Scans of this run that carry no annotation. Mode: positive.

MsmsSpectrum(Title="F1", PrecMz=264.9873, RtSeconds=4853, peaks=[(222.9771, 999), (264.9871, 697), (223.9783, 666), (224.9790, 251), (221.9929, 86)])

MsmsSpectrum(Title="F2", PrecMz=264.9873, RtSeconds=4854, peaks=[(247.1692, 999), (133.0568, 964), (132.0421, 630), (206.9721, 399), (248.0711, 305), (205.0003, 256), (134.1429, 233), (181.0035, 190), (223.1322, 158), (177.1906, 139)])

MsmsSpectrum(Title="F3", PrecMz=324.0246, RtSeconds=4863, peaks=[(264.9873, 999), (264.0033, 471), (222.9769, 201)])

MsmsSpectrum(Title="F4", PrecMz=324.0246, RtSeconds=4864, peaks=[(264.0655, 999), (306.2732, 964), (265.0068, 864), (305.3501, 328), (266.0654, 216), (307.2749, 168), (282.2226, 108), (179.1400, 96), (278.3246, 67), (180.1633, 64)])

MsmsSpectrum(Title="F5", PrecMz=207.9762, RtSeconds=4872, peaks=[(208.2059, 999), (208.1696, 447), (207.9763, 259), (207.1822, 43), (207.1980, 38), (206.9753, 29), (208.1351, 27), (208.0970, 26), (207.1481, 19), (208.2464, 8)])

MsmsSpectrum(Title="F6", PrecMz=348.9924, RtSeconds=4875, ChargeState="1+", peaks=[(288.9815, 999), (331.2482, 589), (330.1065, 545), (283.3098, 512), (207.9672, 487), (207.9573, 467), (101.8792, 406)])

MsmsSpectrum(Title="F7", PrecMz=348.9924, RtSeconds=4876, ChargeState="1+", peaks=[(331.3440, 999), (291.1778, 271), (332.3744, 226), (289.1354, 156), (305.1235, 135), (195.1997, 104), (321.3585, 85), (247.2689, 84), (243.1312, 83), (306.3634, 70)])

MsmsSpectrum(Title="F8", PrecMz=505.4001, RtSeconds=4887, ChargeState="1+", peaks=[(487.5681, 999), (497.0844, 332), (447.2747, 295), (488.4681, 202), (445.3152, 197), (461.0847, 123), (443.4392, 95), (463.4647, 90), (486.8118, 80), (428.3651, 55)])

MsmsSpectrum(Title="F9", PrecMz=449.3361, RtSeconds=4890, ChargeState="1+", peaks=[(290.0766, 999), (431.4307, 963), (141.1003, 759), (291.1691, 677), (391.2756, 443), (142.1078, 400), (308.2473, 295), (389.2774, 264), (309.2436, 257), (432.2571, 235)])

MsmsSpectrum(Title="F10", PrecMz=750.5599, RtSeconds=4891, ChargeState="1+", peaks=[(184.0734, 999), (185.0766, 223), (186.0780, 103), (125.0004, 61), (626.5930, 56)])

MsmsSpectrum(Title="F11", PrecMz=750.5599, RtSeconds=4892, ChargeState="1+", peaks=[(390.2983, 999), (183.9966, 712), (364.3423, 666), (732.6760, 643), (626.7148, 621), (361.3072, 220), (733.6609, 219), (392.3984, 175), (185.0255, 160), (387.3307, 116)])

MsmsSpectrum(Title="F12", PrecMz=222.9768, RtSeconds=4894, peaks=[(205.1500, 999), (182.0267, 718), (177.0606, 255), (195.1689, 184), (181.1938, 168), (153.1550, 163), (163.1363, 159), (187.1267, 122), (179.1852, 105), (149.0462, 102)])

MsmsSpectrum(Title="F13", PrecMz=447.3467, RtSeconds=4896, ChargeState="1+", peaks=[(289.0859, 999), (141.0183, 802), (307.1997, 335), (85.0496, 205), (99.0428, 174), (148.9514, 53)])

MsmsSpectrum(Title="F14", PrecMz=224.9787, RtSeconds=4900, peaks=[(178.9997, 999), (207.1685, 709), (183.9556, 337), (165.0820, 206), (183.1564, 132), (197.1394, 113), (208.1965, 96), (189.2114, 93), (151.1250, 74), (123.1066, 70)])

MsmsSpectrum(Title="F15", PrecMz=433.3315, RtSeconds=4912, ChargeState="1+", peaks=[(289.0710, 999), (275.0813, 939), (141.0667, 828), (415.3459, 688), (126.9977, 626), (322.9246, 619), (321.0071, 566), (416.4438, 377), (293.2082, 366), (85.1205, 346)])

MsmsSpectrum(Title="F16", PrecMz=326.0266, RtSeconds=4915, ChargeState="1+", peaks=[(266.0381, 999), (267.0793, 417), (308.3149, 243), (309.2279, 167), (307.3536, 77), (290.2451, 42)])

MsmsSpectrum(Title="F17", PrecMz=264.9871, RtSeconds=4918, peaks=[(247.2258, 999), (133.0924, 702), (132.1242, 484), (181.0451, 179), (205.1003, 165), (248.2212, 156), (207.1781, 110), (191.2075, 108), (177.1558, 107), (223.1648, 98)])

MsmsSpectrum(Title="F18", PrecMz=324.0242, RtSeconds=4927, peaks=[(264.0671, 999), (264.9946, 827), (306.2412, 494), (266.1277, 296), (307.2200, 214), (179.1067, 172), (180.0547, 156), (296.3383, 106), (169.1568, 100), (282.0345, 93)])

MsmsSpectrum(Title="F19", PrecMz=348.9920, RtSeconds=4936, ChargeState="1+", peaks=[(112.0758, 999), (288.9794, 897), (300.8394, 808), (130.8275, 791), (302.0877, 745), (95.0485, 737), (271.3197, 727), (251.0303, 677), (338.8638, 658), (306.0972, 651)])

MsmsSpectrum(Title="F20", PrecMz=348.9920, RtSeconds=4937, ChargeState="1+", peaks=[(331.1895, 999), (289.1601, 338), (291.2900, 306), (247.1769, 299), (275.2427, 277), (307.3298, 214), (246.1765, 194), (89.0691, 154), (313.1320, 115), (169.0350, 111)])

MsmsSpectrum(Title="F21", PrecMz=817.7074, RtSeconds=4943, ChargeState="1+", peaks=[(183.9942, 999), (799.7888, 291), (185.0683, 248), (186.0484, 92), (817.7034, 78), (800.6840, 53)])

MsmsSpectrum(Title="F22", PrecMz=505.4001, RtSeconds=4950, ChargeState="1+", peaks=[(488.4868, 999), (447.2856, 676), (444.9690, 562), (497.0033, 502), (445.7341, 362), (446.3967, 251), (469.5304, 242), (427.1662, 242), (283.3268, 207), (463.3257, 204)])

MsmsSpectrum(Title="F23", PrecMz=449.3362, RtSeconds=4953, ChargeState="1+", peaks=[(431.3489, 999), (291.1555, 696), (432.3803, 680), (290.2014, 488), (141.0249, 413), (142.0452, 406), (391.3795, 356), (85.0678, 353), (407.1145, 320), (289.1709, 317)])

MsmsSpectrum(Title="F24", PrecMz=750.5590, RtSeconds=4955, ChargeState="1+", peaks=[(626.6687, 999), (390.3763, 645), (184.0510, 553), (732.8093, 485), (364.3437, 396), (392.3166, 202), (387.3034, 180), (627.7263, 174), (721.4349, 146), (361.2534, 111)])

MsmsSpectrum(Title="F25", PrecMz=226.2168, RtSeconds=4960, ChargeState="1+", peaks=[(166.1109, 999), (208.1862, 826), (209.2125, 384), (100.0708, 344), (180.2017, 286), (167.1228, 278), (181.1700, 187), (141.1480, 166), (184.2335, 137), (154.2022, 125)])

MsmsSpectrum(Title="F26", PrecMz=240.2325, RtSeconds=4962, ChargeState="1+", peaks=[(181.0220, 999), (180.0645, 764), (181.9158, 637), (222.2148, 606), (85.9969, 537), (99.9900, 387), (194.2111, 220), (223.1434, 206), (154.1259, 188), (150.1306, 165)])

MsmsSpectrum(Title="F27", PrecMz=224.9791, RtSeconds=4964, peaks=[(179.1465, 999), (207.1888, 683), (208.1949, 238), (183.0821, 188), (184.0096, 163), (165.0961, 143), (197.0500, 132), (168.1541, 103), (166.0935, 99), (137.1661, 80)])

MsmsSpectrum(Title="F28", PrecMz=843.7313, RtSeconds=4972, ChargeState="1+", peaks=[(184.0153, 999), (825.7964, 258), (784.8090, 66), (785.8173, 41)])

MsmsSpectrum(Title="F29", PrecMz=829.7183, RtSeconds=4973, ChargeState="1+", peaks=[(183.9711, 999), (811.8080, 296), (769.5492, 55), (771.6867, 42), (688.8088, 42)])

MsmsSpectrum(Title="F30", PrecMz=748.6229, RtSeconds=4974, peaks=[(184.0264, 999), (364.4440, 130), (731.8919, 42), (385.3690, 40)])

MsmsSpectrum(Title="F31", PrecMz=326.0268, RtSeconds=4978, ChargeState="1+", peaks=[(266.0851, 999), (267.0653, 430), (308.3742, 240), (309.3374, 99), (268.1302, 41), (290.1206, 40)])

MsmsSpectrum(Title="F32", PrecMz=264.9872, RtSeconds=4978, peaks=[(222.9770, 999), (264.9872, 709), (223.9783, 668), (224.9790, 260), (221.9931, 79)])

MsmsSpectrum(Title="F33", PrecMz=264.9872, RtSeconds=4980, peaks=[(247.1423, 999), (133.0314, 410), (132.0475, 349), (222.1035, 191), (134.0425, 189), (205.1534, 173), (149.0502, 130), (229.2481, 130), (237.2062, 118), (207.0291, 106)])

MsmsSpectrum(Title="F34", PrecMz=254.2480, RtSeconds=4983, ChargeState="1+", peaks=[(236.2173, 999), (100.1269, 580), (194.1833, 364), (168.1891, 353), (212.2554, 290), (208.2280, 277), (237.2267, 272), (180.2159, 188), (226.1404, 150), (195.2263, 144)])

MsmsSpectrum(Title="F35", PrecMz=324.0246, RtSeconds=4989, peaks=[(264.9872, 999), (264.0032, 435), (222.9768, 191)])

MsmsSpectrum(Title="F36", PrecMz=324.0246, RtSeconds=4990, peaks=[(264.0323, 999), (265.0211, 760), (306.2537, 473), (305.3600, 330), (307.1569, 202), (266.0217, 182), (180.0599, 134), (263.2806, 118), (282.2551, 90), (235.2631, 84)])

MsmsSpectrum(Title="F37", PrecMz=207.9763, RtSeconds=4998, peaks=[(207.9763, 999), (166.1591, 23)])

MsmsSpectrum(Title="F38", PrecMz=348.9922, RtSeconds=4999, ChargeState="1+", peaks=[(288.9829, 999), (112.0757, 784), (109.1006, 778), (142.8622, 690), (270.1234, 665), (182.1058, 652), (166.1446, 640), (127.1276, 627), (103.0166, 597), (98.8656, 596)])

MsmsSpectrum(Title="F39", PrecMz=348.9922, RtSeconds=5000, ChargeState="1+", peaks=[(331.2196, 999), (291.2047, 396), (195.2142, 275), (289.2669, 215), (332.2533, 178), (305.9923, 163), (265.1671, 133), (272.8758, 124), (233.1398, 122), (303.1566, 102)])

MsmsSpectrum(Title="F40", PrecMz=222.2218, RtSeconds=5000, peaks=[(222.2215, 999), (164.9576, 72), (162.9250, 41), (180.0686, 23), (204.1377, 12), (161.9293, 12), (180.1745, 8), (138.0217, 7), (182.9689, 6), (162.0580, 6)])

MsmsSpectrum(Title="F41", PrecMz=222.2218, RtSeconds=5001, peaks=[(180.1424, 999), (204.1131, 863), (180.9877, 652), (162.0042, 644), (205.1168, 358), (141.1302, 332), (177.1053, 321), (149.1196, 310), (163.0320, 252), (207.1277, 210)])

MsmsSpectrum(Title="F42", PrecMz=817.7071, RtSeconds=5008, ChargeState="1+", peaks=[(184.0735, 999), (185.0771, 175), (124.9999, 110), (186.0778, 62)])

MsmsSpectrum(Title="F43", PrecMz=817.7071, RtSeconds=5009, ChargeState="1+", peaks=[(183.9760, 999), (799.8306, 272), (185.0118, 205), (186.0652, 136), (800.7411, 65), (758.6522, 55)])

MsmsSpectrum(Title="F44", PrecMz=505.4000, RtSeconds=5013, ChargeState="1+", peaks=[(487.4810, 999), (445.3311, 337), (497.1381, 232), (447.3181, 224), (488.4729, 171), (486.5038, 112), (417.3454, 80), (438.0055, 57), (324.1064, 55), (387.3136, 50)])

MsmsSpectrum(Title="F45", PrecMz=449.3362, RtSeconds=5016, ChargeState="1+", peaks=[(291.2134, 999), (431.4859, 953), (290.1514, 830), (142.0662, 690), (141.1247, 611), (289.1024, 490), (309.2578, 432), (389.3032, 421), (391.2141, 403), (432.2914, 274)])

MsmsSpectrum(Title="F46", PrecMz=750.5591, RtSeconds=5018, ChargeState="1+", peaks=[(626.6240, 999), (390.3925, 519), (364.3397, 409), (184.0621, 352), (361.3372, 301), (732.7941, 235), (392.3438, 184), (184.9911, 167), (691.4798, 166), (733.7158, 145)])

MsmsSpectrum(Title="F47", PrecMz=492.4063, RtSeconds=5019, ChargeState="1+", peaks=[(447.4497, 999), (474.5656, 713), (434.3274, 226), (475.5189, 213), (432.4286, 197), (270.1828, 118), (430.4670, 90), (483.4070, 85), (181.0728, 81), (457.3218, 78)])

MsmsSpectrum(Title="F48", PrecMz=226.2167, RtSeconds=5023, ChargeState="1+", peaks=[(166.0960, 999), (208.1487, 639), (72.0312, 475), (100.0474, 370), (167.1465, 204), (209.2146, 194), (155.1577, 149), (184.1307, 148), (185.0052, 136), (180.0597, 126)])

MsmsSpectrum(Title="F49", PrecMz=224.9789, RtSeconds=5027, peaks=[(179.0476, 999), (207.1266, 614), (183.9870, 340), (165.1128, 235), (197.1368, 192), (183.0307, 173), (137.1383, 121), (189.2087, 114), (208.1001, 96), (167.0950, 95)])

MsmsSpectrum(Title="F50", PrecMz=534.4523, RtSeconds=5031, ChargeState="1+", peaks=[(517.5349, 999), (516.6110, 889), (475.2802, 432), (476.4024, 378), (474.3953, 344), (502.5120, 223), (498.5802, 200), (349.0704, 177), (525.4539, 169), (439.4834, 167)])

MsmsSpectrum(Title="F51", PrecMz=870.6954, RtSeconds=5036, peaks=[(184.0418, 999), (811.8048, 209), (785.8232, 169), (852.9553, 134), (853.7905, 66), (862.3235, 43), (785.0369, 42), (685.8924, 40)])

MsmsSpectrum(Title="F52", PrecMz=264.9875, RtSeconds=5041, peaks=[(222.9769, 999), (264.9869, 725), (223.9781, 711), (224.9788, 259), (221.9929, 80)])

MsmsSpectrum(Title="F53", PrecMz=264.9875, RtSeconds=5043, peaks=[(247.1874, 999), (132.0847, 578), (204.9252, 340), (207.0375, 152), (229.0651, 118), (246.2273, 115), (181.0780, 104), (137.0628, 102), (223.1606, 101), (191.1993, 79)])

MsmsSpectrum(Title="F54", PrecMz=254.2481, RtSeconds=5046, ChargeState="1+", peaks=[(236.1688, 999), (100.0683, 763), (168.1752, 509), (194.1993, 468), (237.2115, 449), (86.1136, 442), (208.1790, 428), (164.0722, 307), (195.1156, 267), (212.0824, 259)])

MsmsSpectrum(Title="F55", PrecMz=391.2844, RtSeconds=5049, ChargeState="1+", peaks=[(148.9816, 999), (279.1733, 899), (113.0518, 300), (167.0135, 208), (261.1486, 119), (71.0714, 116), (373.4322, 41)])

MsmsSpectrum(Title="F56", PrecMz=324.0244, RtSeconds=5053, peaks=[(264.9872, 999), (222.9767, 431), (264.0031, 382)])

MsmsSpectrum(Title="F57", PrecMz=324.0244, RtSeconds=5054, peaks=[(264.0511, 999), (265.0384, 856), (306.3255, 510), (266.0724, 299), (307.2520, 207), (263.2396, 132), (268.2290, 122), (239.1808, 78), (249.2198, 75), (267.1533, 61)])

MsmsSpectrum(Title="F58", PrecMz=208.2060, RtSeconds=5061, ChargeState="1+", peaks=[(208.2060, 999), (208.1698, 458), (207.9765, 220), (208.0967, 25), (207.1969, 25), (208.1359, 20), (207.1809, 13), (208.2553, 7), (208.1203, 7), (208.2458, 7)])

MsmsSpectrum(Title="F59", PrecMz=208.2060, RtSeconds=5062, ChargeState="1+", peaks=[(190.2162, 999), (147.9657, 606), (191.0280, 556), (166.0482, 366), (182.1925, 324), (151.9854, 317), (110.9802, 283), (135.1071, 158), (166.8158, 154), (137.1188, 153)])

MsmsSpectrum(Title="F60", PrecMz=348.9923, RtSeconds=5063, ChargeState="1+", peaks=[(331.2893, 999), (289.2050, 347), (332.2274, 323), (305.2406, 211), (307.9271, 180), (195.0188, 146), (291.0302, 138), (187.0004, 129), (245.2500, 99), (330.1558, 98)])

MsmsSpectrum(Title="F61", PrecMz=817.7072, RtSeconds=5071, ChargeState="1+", peaks=[(184.0322, 999), (799.9563, 178), (184.9860, 173), (186.0588, 77), (758.8247, 77), (757.7814, 56)])

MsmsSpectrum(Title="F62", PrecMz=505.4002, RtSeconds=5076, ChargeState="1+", peaks=[(487.5279, 999), (447.3292, 470), (497.2042, 415), (445.3192, 198), (469.3669, 139), (463.4087, 134), (459.3797, 116), (477.5188, 110), (446.3144, 100), (485.2722, 100)])

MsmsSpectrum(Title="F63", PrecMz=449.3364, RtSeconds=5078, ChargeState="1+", peaks=[(290.2734, 999), (141.0759, 918), (291.2451, 815), (142.1057, 524), (389.2462, 418), (391.4505, 379), (309.3472, 304), (308.2751, 247), (432.3585, 191), (289.1905, 176)])

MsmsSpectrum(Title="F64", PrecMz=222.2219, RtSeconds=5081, peaks=[(222.2217, 999), (164.9577, 79), (162.9251, 40), (180.0691, 18), (204.1387, 15), (138.0212, 11), (162.0584, 10), (161.9286, 8), (204.1760, 6), (205.9730, 6)])

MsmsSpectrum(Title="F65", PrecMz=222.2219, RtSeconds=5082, peaks=[(180.1569, 999), (204.1425, 712), (163.1017, 672), (207.0852, 489), (182.0811, 414), (205.1135, 346), (180.9619, 327), (162.0799, 309), (164.1010, 300), (176.1936, 214)])

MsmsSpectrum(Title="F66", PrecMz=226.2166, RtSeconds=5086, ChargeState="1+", peaks=[(166.1295, 999), (85.9861, 688), (208.1212, 395), (72.0761, 314), (167.1400, 242), (141.1040, 240), (180.1447, 194), (209.1838, 134), (184.0653, 133), (169.1425, 117)])

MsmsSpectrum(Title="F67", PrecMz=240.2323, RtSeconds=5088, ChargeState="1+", peaks=[(181.0512, 999), (180.0698, 953), (181.9635, 645), (86.1037, 462), (222.2119, 455), (194.1618, 226), (223.2415, 162), (155.0807, 137), (166.1193, 130), (123.1528, 120)])

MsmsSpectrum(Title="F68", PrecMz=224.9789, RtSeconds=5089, peaks=[(207.1327, 999), (178.9791, 905), (183.1267, 260), (165.1482, 207), (167.1062, 123), (109.1196, 116), (153.1151, 113), (208.1818, 113), (183.9367, 110), (151.0645, 96)])

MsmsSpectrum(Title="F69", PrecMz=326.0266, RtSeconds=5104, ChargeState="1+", peaks=[(266.0579, 999), (266.9890, 414), (308.3158, 263), (265.2054, 90), (307.3315, 88), (281.2121, 74), (183.1518, 55), (211.0646, 54), (282.2535, 53), (268.2410, 52)])

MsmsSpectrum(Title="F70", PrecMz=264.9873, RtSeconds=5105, peaks=[(222.9770, 999), (264.9871, 728), (223.9783, 681), (224.9790, 299), (221.9930, 77)])

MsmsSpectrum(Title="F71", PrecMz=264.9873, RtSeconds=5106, peaks=[(247.2235, 999), (133.0985, 709), (132.1421, 613), (223.1763, 278), (207.1215, 274), (205.1751, 235), (246.2568, 211), (221.2202, 211), (177.2014, 162), (180.9138, 159)])

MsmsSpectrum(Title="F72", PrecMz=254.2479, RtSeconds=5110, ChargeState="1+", peaks=[(236.1714, 999), (237.1628, 538), (208.2253, 469), (195.2012, 457), (86.1214, 400), (194.1948, 393), (168.2164, 275), (152.0507, 129), (196.2369, 121), (212.1068, 115)])

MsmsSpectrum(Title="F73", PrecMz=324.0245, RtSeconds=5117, peaks=[(263.9841, 999), (264.9845, 889), (306.2381, 523), (307.2303, 187), (179.0342, 169), (266.1193, 154), (277.1920, 111), (267.0773, 77), (139.1468, 76), (238.1357, 74)])

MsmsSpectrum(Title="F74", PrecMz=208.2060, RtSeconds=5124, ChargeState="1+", peaks=[(208.2059, 999), (208.1697, 454), (207.9764, 227), (208.1355, 24), (207.1972, 23), (208.0985, 18), (207.1812, 14), (208.2554, 7), (208.0734, 7), (208.2456, 6)])

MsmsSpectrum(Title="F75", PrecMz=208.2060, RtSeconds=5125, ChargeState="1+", peaks=[(191.0893, 999), (166.1561, 618), (190.1857, 330), (147.9298, 248), (121.1255, 149), (137.0669, 131), (82.9307, 131), (100.1211, 127), (115.9794, 101), (165.0296, 85)])

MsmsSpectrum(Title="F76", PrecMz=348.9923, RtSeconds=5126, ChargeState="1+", peaks=[(331.3017, 999), (289.2403, 675), (195.2393, 272), (307.2267, 230), (303.1538, 148), (291.1018, 145), (177.1341, 138), (288.1107, 137), (306.2416, 137), (247.1166, 131)])

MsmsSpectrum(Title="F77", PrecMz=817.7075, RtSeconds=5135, peaks=[(184.0230, 999), (799.8430, 344), (185.0145, 247), (186.0252, 102), (758.7619, 91), (800.7781, 51), (757.9006, 44)])

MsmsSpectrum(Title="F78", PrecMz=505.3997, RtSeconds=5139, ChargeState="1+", peaks=[(487.5175, 999), (445.3337, 301), (488.4306, 259), (447.2706, 229), (497.2531, 164), (417.3665, 138), (419.9161, 121), (469.3880, 108), (446.3362, 105), (496.2540, 102)])

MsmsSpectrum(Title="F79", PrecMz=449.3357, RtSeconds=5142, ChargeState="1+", peaks=[(431.4938, 999), (291.1531, 511), (290.2383, 487), (142.0788, 398), (141.0887, 305), (309.2510, 292), (391.2152, 225), (389.3653, 215), (308.2640, 149), (390.1667, 143)])

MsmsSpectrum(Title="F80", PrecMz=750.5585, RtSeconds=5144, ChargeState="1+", peaks=[(626.7894, 999), (364.3869, 530), (732.6194, 411), (390.3634, 355), (184.0950, 300), (627.8415, 219), (609.8265, 174), (691.3159, 171), (707.6940, 170), (387.4065, 152)])

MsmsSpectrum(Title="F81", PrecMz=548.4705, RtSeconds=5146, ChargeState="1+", peaks=[(531.5703, 999), (475.5298, 917), (530.6603, 910), (489.3181, 632), (540.1642, 603), (487.9494, 583), (490.3438, 202), (435.3961, 136), (305.1186, 135), (192.9847, 130)])

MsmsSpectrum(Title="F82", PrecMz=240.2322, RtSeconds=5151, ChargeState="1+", peaks=[(180.0860, 999), (180.9935, 908), (86.0518, 580), (181.9308, 561), (222.1101, 475), (100.1275, 354), (223.1364, 207), (194.2360, 180), (199.1143, 153), (154.1634, 141)])

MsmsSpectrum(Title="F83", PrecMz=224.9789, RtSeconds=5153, peaks=[(179.0261, 999), (207.1461, 907), (184.0586, 237), (208.1516, 153), (168.2130, 100), (193.2030, 68), (137.0559, 67), (167.0804, 56), (197.2530, 50), (81.0936, 40)])

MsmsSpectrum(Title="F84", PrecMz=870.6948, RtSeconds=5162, peaks=[(184.0099, 999), (811.7308, 199), (812.5908, 137), (785.7990, 124), (852.8444, 76), (810.7377, 73), (492.5366, 49)])

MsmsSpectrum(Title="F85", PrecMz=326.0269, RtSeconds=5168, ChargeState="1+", peaks=[(266.0358, 999), (267.0572, 433), (308.2698, 186), (290.3046, 80), (307.2347, 71), (309.3521, 63), (269.2528, 59), (251.0595, 46), (183.1070, 44)])

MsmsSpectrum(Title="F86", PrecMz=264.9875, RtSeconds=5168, peaks=[(222.9769, 999), (223.9782, 720), (264.9871, 719), (224.9789, 278), (221.9929, 70)])

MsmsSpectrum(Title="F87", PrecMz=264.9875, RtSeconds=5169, peaks=[(247.1221, 999), (132.0189, 607), (133.1608, 578), (207.0325, 210), (248.1267, 171), (223.1719, 165), (181.1057, 164), (221.1799, 155), (180.1192, 131), (193.0983, 99)])

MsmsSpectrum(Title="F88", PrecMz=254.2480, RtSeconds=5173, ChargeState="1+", peaks=[(236.2931, 999), (168.1140, 602), (194.2195, 568), (195.2052, 445), (237.2450, 439), (86.0856, 377), (196.1098, 322), (169.2000, 318), (180.0776, 237), (212.0876, 216)])

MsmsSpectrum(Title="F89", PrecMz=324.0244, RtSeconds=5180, peaks=[(265.0198, 999), (264.1199, 901), (306.2833, 769), (307.2650, 330), (266.1106, 273), (305.2334, 241), (180.0526, 187), (268.2468, 151), (179.0853, 123), (263.2510, 96)])

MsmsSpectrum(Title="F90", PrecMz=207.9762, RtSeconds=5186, peaks=[(208.2059, 999), (208.1697, 469), (207.9764, 220), (207.1825, 44), (207.1983, 34), (206.9755, 33), (208.0969, 28), (208.1353, 22), (207.1465, 11), (208.2377, 9)])

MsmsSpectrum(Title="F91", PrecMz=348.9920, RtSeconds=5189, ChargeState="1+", peaks=[(331.3508, 999), (291.1002, 296), (289.2119, 242), (195.1414, 202), (303.1629, 166), (261.2972, 165), (233.0630, 116), (307.3082, 114), (163.1216, 109), (340.9547, 88)])

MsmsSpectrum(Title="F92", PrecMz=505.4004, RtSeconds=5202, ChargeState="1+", peaks=[(487.5732, 999), (488.5060, 543), (445.2868, 461), (497.0852, 305), (447.2711, 197), (421.0881, 175), (482.1353, 171), (446.1256, 166), (403.2637, 154), (461.4232, 148)])

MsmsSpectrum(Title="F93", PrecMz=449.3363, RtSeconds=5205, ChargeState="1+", peaks=[(431.4106, 999), (290.2190, 555), (141.0903, 531), (391.1479, 453), (291.1674, 346), (142.0635, 310), (389.2170, 294), (309.3078, 199), (440.7559, 155), (179.1069, 148)])

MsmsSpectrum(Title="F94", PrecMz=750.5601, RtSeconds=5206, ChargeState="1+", peaks=[(184.0733, 999), (185.0767, 316), (186.0767, 127), (196.0647, 64), (380.7699, 58), (313.3851, 56), (146.9808, 53), (266.8374, 52), (94.1048, 49), (104.9705, 47)])

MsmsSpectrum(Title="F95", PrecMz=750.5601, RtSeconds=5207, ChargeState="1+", peaks=[(626.7585, 999), (390.3646, 581), (364.2431, 550), (732.7392, 544), (184.1392, 471), (733.8528, 261), (387.4443, 228), (690.5182, 221), (609.7178, 177), (663.6813, 131)])

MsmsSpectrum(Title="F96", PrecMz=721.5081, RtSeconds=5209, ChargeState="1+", peaks=[(184.0482, 999), (703.3973, 389), (597.6046, 377), (663.5044, 281), (704.2393, 278), (661.7625, 198), (590.0229, 169), (660.8873, 137), (704.9329, 132), (677.6973, 128)])

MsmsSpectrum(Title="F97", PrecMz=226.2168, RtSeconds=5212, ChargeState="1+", peaks=[(166.1219, 999), (86.0453, 727), (208.1467, 596), (100.0299, 331), (180.1574, 300), (167.1562, 267), (72.0863, 257), (141.1649, 231), (168.0490, 132), (140.1220, 117)])

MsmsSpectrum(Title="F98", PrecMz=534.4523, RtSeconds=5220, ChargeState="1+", peaks=[(516.5036, 999), (517.4122, 857), (474.4454, 720), (477.2368, 366), (449.2801, 361), (452.4198, 338), (475.3627, 291), (476.2620, 286), (439.2282, 188), (499.5094, 154)])

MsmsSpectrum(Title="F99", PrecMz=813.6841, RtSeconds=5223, peaks=[(184.0246, 999), (795.7346, 322), (754.7950, 112), (753.7263, 72), (728.6590, 46)])

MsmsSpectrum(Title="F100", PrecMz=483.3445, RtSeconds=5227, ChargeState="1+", peaks=[(465.4070, 999), (466.4705, 956), (475.1598, 502), (423.3493, 326), (343.2451, 315), (453.5497, 281), (329.2452, 260), (425.4119, 214), (399.2696, 195), (227.0848, 184)])

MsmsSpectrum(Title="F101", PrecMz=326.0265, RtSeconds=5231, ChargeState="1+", peaks=[(265.9568, 999), (267.0058, 386), (308.2049, 273), (309.2581, 76), (268.0995, 45), (182.0589, 45), (226.0750, 43)])

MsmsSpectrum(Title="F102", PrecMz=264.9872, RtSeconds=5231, peaks=[(222.9770, 999), (264.9870, 725), (223.9782, 687), (224.9790, 244), (221.9930, 73)])

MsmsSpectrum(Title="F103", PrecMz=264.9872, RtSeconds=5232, peaks=[(247.2178, 999), (132.1248, 728), (133.0602, 720), (219.1287, 393), (206.9302, 318), (229.2477, 225), (181.0667, 221), (208.2234, 174), (166.1423, 149), (204.0699, 140)])

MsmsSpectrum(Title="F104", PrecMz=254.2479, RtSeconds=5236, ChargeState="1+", peaks=[(236.1605, 999), (168.1116, 502), (86.0931, 401), (195.0822, 400), (194.0095, 386), (208.1968, 348), (169.0618, 340), (164.1411, 292), (237.2448, 235), (149.8810, 207)])

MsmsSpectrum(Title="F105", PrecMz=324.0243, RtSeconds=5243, peaks=[(264.0352, 999), (265.0093, 803), (306.2451, 358), (307.2280, 249), (305.3249, 167), (266.1301, 134), (180.0890, 105), (278.3088, 87), (179.1395, 71), (289.2847, 68)])

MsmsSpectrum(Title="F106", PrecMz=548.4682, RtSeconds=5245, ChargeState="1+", peaks=[(475.4523, 999), (531.6475, 806), (530.4390, 791), (489.3197, 534), (540.0080, 515), (488.3344, 368), (490.4098, 331), (417.3812, 192), (513.4996, 143), (540.7906, 140)])

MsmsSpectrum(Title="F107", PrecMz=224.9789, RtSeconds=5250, peaks=[(178.9474, 999), (207.1610, 626), (183.2035, 247), (165.0540, 239), (184.0788, 185), (168.1910, 148), (208.1243, 121), (197.0829, 107), (123.0929, 83), (113.0172, 76)])

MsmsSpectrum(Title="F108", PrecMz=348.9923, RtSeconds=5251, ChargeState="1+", peaks=[(288.9833, 999), (205.9591, 788)])

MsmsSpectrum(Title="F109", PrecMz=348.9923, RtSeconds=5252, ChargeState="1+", peaks=[(331.3356, 999), (289.1071, 771), (307.2149, 387), (340.2953, 343), (267.0323, 269), (291.0200, 259), (261.1509, 258), (179.1224, 221), (233.1016, 214), (251.2299, 199)])

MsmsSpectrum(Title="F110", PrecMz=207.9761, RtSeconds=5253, peaks=[(207.9765, 999), (166.1591, 26)])

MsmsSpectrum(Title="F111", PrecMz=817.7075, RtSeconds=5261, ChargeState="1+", peaks=[(183.9993, 999), (185.0573, 226), (799.7169, 219), (758.6927, 126), (186.0492, 78), (757.8463, 63)])

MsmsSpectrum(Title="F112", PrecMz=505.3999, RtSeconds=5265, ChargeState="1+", peaks=[(487.4303, 999), (445.3495, 458), (488.5077, 357), (447.2941, 330), (496.9480, 209), (420.2507, 150), (446.2738, 119), (478.3442, 110), (431.1647, 94), (252.0861, 89)])

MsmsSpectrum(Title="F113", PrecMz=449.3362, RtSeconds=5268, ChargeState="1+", peaks=[(431.3828, 999), (291.1613, 438), (141.1208, 415), (142.1360, 341), (290.1961, 292), (309.2766, 290), (389.2718, 262), (432.3915, 244), (289.0848, 212), (391.3583, 190)])

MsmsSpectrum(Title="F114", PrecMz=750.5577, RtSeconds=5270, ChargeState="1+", peaks=[(390.3986, 999), (626.8314, 958), (732.7841, 739), (184.0224, 713), (364.3987, 432), (733.6681, 286), (691.5935, 227), (392.4772, 223), (185.0959, 193), (714.8475, 185)])

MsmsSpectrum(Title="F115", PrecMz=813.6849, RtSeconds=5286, peaks=[(184.0084, 999), (795.7922, 349), (754.6353, 102), (755.8182, 61)])

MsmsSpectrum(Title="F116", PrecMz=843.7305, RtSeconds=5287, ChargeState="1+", peaks=[(183.9915, 999), (825.8180, 270), (783.6718, 82), (719.7999, 50)])

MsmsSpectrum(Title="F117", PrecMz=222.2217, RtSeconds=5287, peaks=[(222.2218, 999), (164.9578, 90), (162.9251, 21), (205.9741, 18), (204.1389, 18), (138.0215, 15), (180.0690, 14), (106.9045, 12), (120.0107, 10), (220.2068, 8)])

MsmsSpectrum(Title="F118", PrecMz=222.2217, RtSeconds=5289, peaks=[(180.1794, 999), (205.0554, 779), (204.1800, 570), (162.0808, 504), (165.0126, 354), (181.1178, 346), (182.0713, 319), (163.0926, 284), (206.1543, 283), (164.0346, 161)])

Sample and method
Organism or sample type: Homo sapiens
Instrument: LTQ Orbitrap Velos
Study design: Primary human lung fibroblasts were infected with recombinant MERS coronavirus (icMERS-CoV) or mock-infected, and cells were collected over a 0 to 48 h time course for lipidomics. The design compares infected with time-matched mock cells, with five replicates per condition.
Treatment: mock infection (no virus)
Time: 48 h
Material: primary lung fibroblasts
Method: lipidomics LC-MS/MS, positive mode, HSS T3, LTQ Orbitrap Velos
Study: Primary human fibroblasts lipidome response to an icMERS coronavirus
